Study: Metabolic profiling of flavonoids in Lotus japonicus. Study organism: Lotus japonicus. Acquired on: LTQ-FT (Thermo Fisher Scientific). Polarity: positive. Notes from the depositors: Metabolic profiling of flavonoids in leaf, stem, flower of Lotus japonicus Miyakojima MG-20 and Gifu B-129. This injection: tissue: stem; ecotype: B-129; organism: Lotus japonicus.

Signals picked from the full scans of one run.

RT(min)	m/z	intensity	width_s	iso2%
26.41	376.038	2.5e4	6	-
26.41	501.064	9.3e3	21	-
26.44	919.270	8.9e3	7	-
26.48	1028.385	9.1e3	8	-
26.50	479.082	1.1e4	29	-
26.51	309.997	1.6e4	21	-
26.53	932.353	1.1e4	49	-
26.55	811.190	9.0e3	7	-
26.59	376.038	2.6e4	9	-
26.59	260.113	1.2e4	15	-
26.62	465.103	3.7e4	11	-
26.62	858.265	2.4e4	7	12
26.62	363.140	1.9e4	5	-
26.64	308.000	1.6e4	9	-
26.64	476.176	1.5e4	9	-
26.64	209.053	9.7e3	6	-
26.65	1275.284	3.3e4	7	26
26.65	1253.301	2.3e4	7	21
26.65	595.165	2.0e4	8	-
26.65	314.081	9.3e3	9	-
26.67	313.575	2.3e4	8	-
26.67	646.129	9.9e3	7	-
26.67	209.052	9.2e3	7	-
26.67	209.051	8.5e3	9	-
26.69	363.140	2.8e4	9	-
26.69	368.095	1.9e4	13	-
26.71	876.255	9.9e3	8	-
26.71	260.113	8.6e3	9	-
26.72	235.180	1.6e4	7	-
26.74	249.206	1.8e4	23	-
26.74	308.000	1.6e4	13	-
26.74	828.255	8.2e3	9	-
26.75	1171.269	2.0e4	15	27
26.81	598.174	1.2e4	7	-
26.81	1155.275	1.0e4	9	-
26.83	304.641	8.7e3	73	-
26.84	235.180	1.9e4	11	-
26.86	376.038	3.0e4	24	-
26.86	411.222	1.9e4	8	-
26.86	309.998	1.7e4	40	-
26.86	370.612	8.2e3	8	-
26.88	763.205	2.6e4	7	-
26.88	433.204	1.0e4	9	-
26.89	434.202	3.0e4	10	-
26.89	439.151	8.9e3	6	-
26.93	399.165	1.2e4	12	-
27.04	376.160	2.7e4	10	-
27.04	381.115	2.0e4	10	-
27.08	389.217	2.3e4	44	-
27.13	235.180	1.7e4	6	-
27.13	540.946	8.8e3	45	-
27.15	249.206	1.5e4	13	-
27.15	260.113	9.2e3	22	-
27.16	370.612	1.3e4	8	-
27.20	271.188	2.6e4	15	-
27.20	899.202	1.1e4	10	-
27.23	305.065	1.1e4	5	-
27.25	489.100	2.7e4	9	-
27.25	421.175	9.8e3	9	-
27.27	235.180	1.8e4	8	-
27.27	467.118	1.3e4	10	-
27.28	513.217	2.5e4	8	-
27.30	1171.269	9.8e3	13	37
27.32	308.000	1.7e4	9	-
27.33	455.109	1.0e4	5	-
27.35	433.128	2.5e4	9	15
27.35	679.147	1.8e4	8	-
27.35	216.567	1.2e4	9	-
27.35	328.583	8.7e3	8	-
27.37	1155.274	1.7e4	16	29
27.37	772.316	1.1e4	8	-
27.38	349.088	1.1e4	7	-
27.40	271.188	2.4e4	9	-
27.42	597.145	3.1e4	9	-
27.42	349.089	1.7e4	9	-
27.42	919.271	9.0e3	15	-
27.45	726.132	9.4e3	8	-
27.45	454.699	9.0e3	8	-
27.47	378.035	2.9e4	136	-
27.47	309.998	1.9e4	36	-
27.48	411.137	3.0e4	10	-
27.48	389.155	1.5e4	9	-
27.50	627.155	3.1e4	8	-
27.50	745.138	2.5e4	10	-
27.50	594.166	1.7e4	9	-
27.50	729.166	1.0e4	10	-
27.50	980.232	9.5e3	9	-
27.50	1004.199	8.6e3	10	41
27.50	735.183	8.3e3	9	-
27.52	579.171	3.3e4	10	-
27.52	753.132	1.9e4	10	64
27.52	996.205	1.1e4	10	-
27.52	298.589	9.7e3	12	-
27.52	663.173	9.6e3	5	-
27.53	561.160	2.4e4	9	-
27.53	298.591	2.1e4	11	-
27.53	235.180	2.0e4	16	-
27.53	959.312	1.6e4	9	-
27.53	1215.335	1.5e4	8	30
27.53	713.200	1.2e4	9	-
